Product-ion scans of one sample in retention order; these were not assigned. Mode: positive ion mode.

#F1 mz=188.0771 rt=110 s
dominant (above 50% of base peak)	188.0773	144.0445
major (20-50%)	107.0289
minor (5-20%)	145.0492	122.0189	95.0037	94.0185	172.0436	130.0266	125.0070	131.0345	158.0630
trace (below 5%)	186.0615	173.0497	162.0581	92.0029	156.0480	160.0780	146.0599	133.0115	160.0444	147.0318	115.0138	93.0109	118.0235	143.0355	146.0247	171.0588	80.9836	120.9666	161.0465	158.0265	148.0379	175.0302	134.0566

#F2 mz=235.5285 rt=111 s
dominant (above 50% of base peak)	163.0053
major (20-50%)	135.0064
minor (5-20%)	142.9647	124.9516	230.9929	144.9913	184.9829	116.9919	164.0089	160.9777	233.0724	212.9823	190.0538	188.9766	170.9639	122.0213	88.9909	178.9895	233.1073	166.9677	108.0025	152.9513	191.0530
trace (below 5%)	131.0111	149.0235	132.9182	202.9976	218.0537	160.0394	163.0513	151.0158	192.0374	136.0104	148.0400	150.9328	188.0791

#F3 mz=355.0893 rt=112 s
dominant (above 50% of base peak)	163.0056
minor (5-20%)	135.0058	144.9919	164.0092
trace (below 5%)	116.9919

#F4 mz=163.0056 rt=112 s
dominant (above 50% of base peak)	88.9907
major (20-50%)	135.0061	116.9915
minor (5-20%)	95.9984	161.0744	146.0493	62.9698	145.0394	107.0068
trace (below 5%)	161.0445	163.0052	118.0256	79.0040	89.9945	132.0392	110.0170	144.9915	120.0404	136.0092	135.0529	131.0283	122.0198	136.0409	134.0216	133.0161	147.0572	105.0003	123.0037	80.9850

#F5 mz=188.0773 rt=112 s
dominant (above 50% of base peak)	188.0777	144.0443
minor (5-20%)	107.0295	145.0505	94.0186	95.0031	172.0446
trace (below 5%)	130.0253	131.0329	160.0781	158.0606	92.0038	186.0623	125.0059	173.0517	146.0592	147.0313	122.0197	158.0266	93.0095	108.0343	123.0280	162.0596	106.0206	146.0241	132.0410	143.0371

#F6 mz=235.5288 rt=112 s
dominant (above 50% of base peak)	163.0055
major (20-50%)	124.9516	135.0050	144.9921
minor (5-20%)	142.9650	230.9930	160.9784	164.0095	184.9830	202.9942	132.9190	233.0752	212.9819	150.9334	108.0021	88.9905	149.0239	166.9696	116.9931
trace (below 5%)	191.0556	177.0234	98.9297	162.0555	233.1036	188.0439	190.0575	192.0382	188.0748	188.9762	170.9628	162.0205	109.0069	176.0415	163.0530	178.0556	122.0174

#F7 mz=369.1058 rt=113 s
dominant (above 50% of base peak)	177.0235	144.9919	163.0057
minor (5-20%)	116.9918	178.0271	149.0237	145.9955	135.0057	195.0574	164.0091

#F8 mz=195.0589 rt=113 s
dominant (above 50% of base peak)	138.0285
major (20-50%)	195.0591	110.0280
minor (5-20%)	123.0020	83.0109
trace (below 5%)	139.0319	108.9964

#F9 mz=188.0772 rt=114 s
dominant (above 50% of base peak)	188.0774	144.0440
major (20-50%)	107.0293
minor (5-20%)	145.0503	94.0192	95.0028	172.0439
trace (below 5%)	130.0250	160.0782	158.0617	131.0338	125.0063	173.0508	122.0198	106.0216	186.0604	92.0022	146.0604	93.0096	158.0271	147.0329	146.0235	129.0292	115.0132	134.0209

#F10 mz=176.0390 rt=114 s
dominant (above 50% of base peak)	176.0391
major (20-50%)	146.0234	108.0015	80.9839	174.0589
minor (5-20%)	133.0143	126.9877	148.0394	130.0259	109.0093	88.9903	134.0219	118.0238	103.0099	132.0408	95.9986	147.0283
trace (below 5%)	91.0062	144.0449	120.0396	131.0102	116.9932	131.0325	133.9982	80.0001	105.0251	149.0216	160.0381	93.0228	158.0254	161.0349	132.0042	147.0542	119.0288	108.0358	117.0186

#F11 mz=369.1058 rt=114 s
dominant (above 50% of base peak)	177.0235	144.9918
major (20-50%)	163.0051
minor (5-20%)	178.0260	149.0235	116.9920	145.9949	135.0052	195.0583
trace (below 5%)	88.9907	176.0405

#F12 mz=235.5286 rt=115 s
dominant (above 50% of base peak)	163.0053
major (20-50%)	124.9509	142.9639	135.0061
minor (5-20%)	160.9784	202.9949	230.9930	116.9925	144.9935	177.0235	98.9295	218.0535	233.0765	184.9841	178.9941	164.0089	150.9341	166.9679	178.0542	170.9640	233.1057	176.0398	146.0225	218.0916	192.0748	190.0574
trace (below 5%)	188.9789	132.9182	88.9907	212.9781	191.0884	150.0182	216.0839	107.0043	149.0293	206.9885

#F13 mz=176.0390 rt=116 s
dominant (above 50% of base peak)	176.0389	108.0011
major (20-50%)	146.0238
minor (5-20%)	80.9837	133.0142	174.0608	148.0403	126.9868	134.0211	103.0100	147.0305	95.9993	109.0083	130.0259	144.0438	118.0238
trace (below 5%)	88.9904	131.0105	120.0392	91.0065	116.9926	105.0247	133.9994	98.9299	131.0328	79.9994	126.0156	160.0412	132.0428	159.0566	107.0317	149.0300	132.0068	158.0260	117.0161	161.0477

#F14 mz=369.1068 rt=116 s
dominant (above 50% of base peak)	177.0231	144.9918
major (20-50%)	163.0057
minor (5-20%)	178.0271	149.0235	116.9918	145.9964
trace (below 5%)	195.0591	147.0072	164.0098	135.0058	133.9982

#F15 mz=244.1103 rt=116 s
dominant (above 50% of base peak)	214.0594	229.0850
major (20-50%)	244.1105
minor (5-20%)	186.0617	215.0628	83.9948	163.0053	230.0901	86.0487	124.9500	187.0690	135.0066	144.9922	177.0221	116.9903
trace (below 5%)	158.0633	125.0056	108.0013	123.0023	130.0270	160.9776	158.9396	142.9655	184.9822	228.0764	149.0737	131.0333	136.0372	226.0583	95.9970	151.0406	168.0473	134.0002	146.0012	230.9915	149.0227

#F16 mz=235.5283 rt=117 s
dominant (above 50% of base peak)	163.0063
major (20-50%)	135.0060	144.9914	124.9512	142.9646
minor (5-20%)	116.9919	160.9788	202.9950	184.9812	164.0093	190.0563	233.0756	88.9910	178.0545	150.9321	230.9948	132.9191	166.9666	98.9298	148.0371	218.0932	177.0245
trace (below 5%)	160.0414	137.0218	166.0524	149.0242	163.0608	175.0584	122.0228	136.0386	159.0556	191.0538	192.0731	95.9995	145.0316	233.1079

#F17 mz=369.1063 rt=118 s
dominant (above 50% of base peak)	177.0231	144.9918
minor (5-20%)	178.0268	163.0061	149.0233	116.9919	147.0081	145.9955
trace (below 5%)	195.0591	88.9908	176.0393

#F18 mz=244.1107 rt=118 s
dominant (above 50% of base peak)	214.0594	229.0849
major (20-50%)	244.1093
minor (5-20%)	186.0611	215.0634	230.0890	144.9922	116.9913	83.9955	86.0481	142.9638
trace (below 5%)	163.0065	149.0720	187.0655	177.0230	124.9505	158.0638	108.0017	184.9821	160.9777	149.0244	200.9556	144.0437	125.0061	95.9973	135.0042	200.0769	123.0043	216.0731	198.0630	122.0181	178.9904	131.0362	130.0262	150.0570

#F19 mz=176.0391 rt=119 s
dominant (above 50% of base peak)	108.0011
major (20-50%)	176.0397	133.0138
minor (5-20%)	146.0239	148.0405	126.0145	80.9832	109.0062	147.0302	79.9992	174.0593
trace (below 5%)	88.9907	134.0204	130.0257	126.9875	120.0388	103.0095	158.0271	144.0444	105.0230

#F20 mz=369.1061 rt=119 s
dominant (above 50% of base peak)	177.0234	144.9920
minor (5-20%)	147.0080	116.9915	178.0276	149.0245	163.0058
trace (below 5%)	195.0582	145.9957	208.0705

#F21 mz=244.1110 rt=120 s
dominant (above 50% of base peak)	214.0594	229.0854
major (20-50%)	244.1102	186.0612
minor (5-20%)	215.0620	230.0879	83.9962	86.0468	124.9512	163.0058	135.0052	177.0227	144.9900	116.9932
trace (below 5%)	120.0406	129.0272	158.0627	149.0721	202.0586	187.0648	107.9997	242.0928	172.0438	95.0017	88.9910	182.0305	198.0617	168.0468	108.0306	160.9782	173.0507	123.0020	174.0593	105.0264	160.0769	142.9690

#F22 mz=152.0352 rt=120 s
dominant (above 50% of base peak)	134.0219
major (20-50%)	110.0182	152.0362
minor (5-20%)	111.9962	123.0276	126.0151	137.0438	109.0095	79.9992	124.0336	93.0109	135.0285	91.0070	106.0198	150.0561	120.0393	110.0372	120.0253	80.9819	120.0063	133.0144	107.0291	95.9985	122.0435	108.0300	119.0169	108.0000	123.0509	79.0046	94.0182	125.0294	100.8954	118.0123	122.0206
trace (below 5%)	92.0044	125.0069

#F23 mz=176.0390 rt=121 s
dominant (above 50% of base peak)	108.0007
major (20-50%)	133.0140	176.0394
minor (5-20%)	148.0396	146.0237	80.9839	126.0149	109.0056	134.0196	79.9991
trace (below 5%)	88.9902	147.0316	105.0251	116.9905	120.0403	174.0603	126.9881	133.9975	131.0335	118.0220	103.0085	158.0249

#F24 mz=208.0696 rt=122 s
dominant (above 50% of base peak)	147.0073	119.0082
major (20-50%)	91.0071
minor (5-20%)	164.0739	148.0110	146.0216	134.0203	206.0889	148.0388	206.0522	208.0705	147.0551	122.0185	147.0322	110.0176	178.0554	163.0270	161.0380	136.0364	188.0414
trace (below 5%)	92.0095	149.0417	108.0242	120.0093	138.0178	132.0404	125.0292	107.9985	163.0570	190.0618	151.0583	106.0213	117.0142	133.0329	133.0159	206.1324

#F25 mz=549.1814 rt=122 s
dominant (above 50% of base peak)	195.0587
major (20-50%)	163.0057
minor (5-20%)	196.0620
trace (below 5%)	138.0282	164.0093

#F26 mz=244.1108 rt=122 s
dominant (above 50% of base peak)	214.0595	229.0845
major (20-50%)	244.1096
minor (5-20%)	186.0613	215.0634	83.9954	242.0958	230.0885	149.0704	86.0474	108.0016	107.0281
trace (below 5%)	150.0553	187.0645	198.0679	142.9631	123.0026	197.0981	163.0037	158.0620	172.0429	151.0387	160.0800	228.0794	105.0251	154.0323	120.0393	136.0375	144.0442	137.0204	200.0818	160.0409	177.0239	173.0506	231.0653	157.0532

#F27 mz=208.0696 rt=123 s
dominant (above 50% of base peak)	147.0076	119.0078
major (20-50%)	91.0069
minor (5-20%)	162.0561	134.0207	190.0568	164.0757	206.0518	148.0389	150.0546	160.0394	147.0552	138.0190	148.0113	208.0699	206.0922	146.0217	122.0201
trace (below 5%)	192.0708	163.0549	120.0084	164.0406	115.0123	130.0277	178.0535	136.0370	80.9823	152.0338	149.0260	120.0379	111.0099	135.0555	161.0449	133.0151	146.0559	149.0723

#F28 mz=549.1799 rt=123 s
dominant (above 50% of base peak)	195.0588
major (20-50%)	163.0057
minor (5-20%)	196.0614
trace (below 5%)	138.0284	329.0620	164.0086	311.0493

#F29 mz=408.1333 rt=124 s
dominant (above 50% of base peak)	241.0540	195.0586	232.0478
major (20-50%)	320.0918
minor (5-20%)	217.0423	204.0348	196.0608	223.0405	138.0282	321.0931
trace (below 5%)	287.0477	210.0508	242.0590	406.1757	214.0340	166.0141	194.0526	235.0570	406.1444	216.0356	329.0623	233.0491	201.0459	213.0494	273.0299	269.0350	175.0170	196.0224	144.0021

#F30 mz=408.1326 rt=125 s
dominant (above 50% of base peak)	241.0538	195.0585	232.0479
major (20-50%)	320.0909
minor (5-20%)	217.0429	204.0350	223.0426	196.0615	287.0467	210.0505	235.0565	269.0350	242.0543
trace (below 5%)	138.0285	321.0923	194.0507	273.0312	243.0501	175.0206	406.1705	144.0014	166.0123	233.0499	214.0349	406.1422	149.0465	201.0431	218.0468	251.0217

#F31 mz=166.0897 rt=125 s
dominant (above 50% of base peak)	95.9986
minor (5-20%)	148.0397	166.0883	164.0727	122.0195	94.0175	106.0227	91.0076	108.0017	111.0137	149.0446	164.0174	110.0160	124.0362	136.0385	164.0381	121.0301	134.0246	93.0126	122.0438	120.0032	147.9843	151.0644	123.0262	96.9960
trace (below 5%)	150.0567	123.0044	133.0158	137.0684	138.0398	105.0146	120.0432	97.0314	103.0098	95.0044	95.0351

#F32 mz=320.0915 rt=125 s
dominant (above 50% of base peak)	318.1195	195.0578	318.1505
major (20-50%)	241.0563	95.9978	232.0487	318.0775
minor (5-20%)	302.1241	277.0529	302.0869	138.0277	260.0689	304.1006	204.0723	300.0956	197.0992	258.0519	272.0691	173.0589	153.0083	192.0750	259.0884	260.1085	274.0876	272.1084	108.0013	262.0905	301.1401	196.0648	218.0903	231.0456	276.1024	295.0655	257.1100	110.0281	258.1038

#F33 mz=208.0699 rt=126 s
dominant (above 50% of base peak)	147.0081	119.0080
minor (5-20%)	91.0073	148.0097	151.0293	206.0548	122.0206	148.0394	164.0732	146.0225	150.0564	134.0210	190.0584	136.0376	162.0583
trace (below 5%)	206.0914	92.0096	161.0501	147.0586	160.0441	192.0718	118.0220	164.0370	152.0338	130.0254	138.0171	80.9837	121.0329	208.0708	178.0540	145.0335	176.0783	125.0322	120.0103	163.0368	124.0298

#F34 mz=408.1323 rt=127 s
dominant (above 50% of base peak)	241.0540	232.0484
major (20-50%)	320.0914	195.0587	217.0435
minor (5-20%)	204.0351	223.0417	235.0556	287.0479	196.0608	210.0504
trace (below 5%)	166.0124	194.0508	242.0560	269.0354	175.0189	321.0922	201.0443	214.0325	153.0074	218.0466	138.0274	406.1760	273.0302	195.0298	311.0869	234.0474	233.0503	243.0509

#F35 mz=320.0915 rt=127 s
dominant (above 50% of base peak)	195.0589	318.1179	318.1550
major (20-50%)	241.0532	232.0493	318.0800	300.1026	304.1046	302.1249	302.0854
minor (5-20%)	126.0159	95.9975	277.0468	138.0295	260.0714	175.0188	246.0919	166.0133	143.9997	301.1393	136.0362	295.0737	196.0580	219.0874	274.1194	194.0535	188.0468	230.0978	192.0349	303.0964	258.0927	304.1419	242.0533	287.0513	180.0326	258.0549

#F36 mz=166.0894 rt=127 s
dominant (above 50% of base peak)	95.9979
major (20-50%)	166.0892	164.0721	124.0373
minor (5-20%)	122.0194	95.0129	148.0406	123.0276	136.0375	164.0333	94.0164	149.0471	97.0046	133.0141	138.0508	150.0586	89.9947	120.0392	120.0018	137.0450	150.0793	121.0408	138.0196	111.0005	108.0005	119.0073	118.0266	134.0173	147.9865	110.0114	134.0411	123.0503	135.0633	117.9953	88.9920	149.0257

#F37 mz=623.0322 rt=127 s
dominant (above 50% of base peak)	623.0322	540.0029
major (20-50%)	477.9830	558.0135
minor (5-20%)	393.9598	475.9869	455.9805	195.0594	415.9610	413.9690	541.0053	351.9480	331.9370	163.0052
trace (below 5%)	333.9348	559.0184	457.9784	291.9222	289.9258	290.9083

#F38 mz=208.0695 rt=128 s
dominant (above 50% of base peak)	147.0078	119.0078
major (20-50%)	91.0072
minor (5-20%)	146.0257	151.0274	162.0580	148.0399	206.0902	136.0374	122.0193	206.0537	190.0553	134.0204	208.0710	148.0095	147.0325	150.0551	118.0216	152.0334	160.0419	164.0735	164.0349	138.0170	105.0262	108.0014	172.0433
trace (below 5%)	162.0203	174.0594	147.0526	120.0085	132.0387	163.0105	80.9829	133.0155	192.0694	163.0884

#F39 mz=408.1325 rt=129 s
dominant (above 50% of base peak)	241.0541	232.0482
major (20-50%)	217.0437	320.0912	195.0588
minor (5-20%)	235.0560	204.0345	223.0427	210.0502	287.0480
trace (below 5%)	242.0571	166.0121	196.0630	269.0346	233.0492	175.0191	321.0933	218.0482	153.0069	194.0498	201.0446	138.0289	144.0004	195.0292	216.0371	214.0350	273.0311

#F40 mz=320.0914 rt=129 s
dominant (above 50% of base peak)	318.1175	195.0570
major (20-50%)	318.1492	320.0949	241.0543	232.0468	300.1068	138.0279
minor (5-20%)	318.0843	175.0202	277.0507	194.0498	302.1288	204.0361	302.0851	295.0683	258.0541	304.0972	161.0308	260.0677	287.0497	303.1046	196.0602	136.0385	178.0560	121.0358	276.0993	173.0636	107.9996	218.0552	144.0010	162.0557	301.0979	214.0315	203.0714	110.0196

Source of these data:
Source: Pseudomonas fluorescens
MS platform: impact HD
Preparation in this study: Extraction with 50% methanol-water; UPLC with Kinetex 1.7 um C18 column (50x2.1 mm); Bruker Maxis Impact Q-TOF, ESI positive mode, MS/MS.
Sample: extract: 50% methanol in water; time: day 7; material: ground coffee culture extract
Title: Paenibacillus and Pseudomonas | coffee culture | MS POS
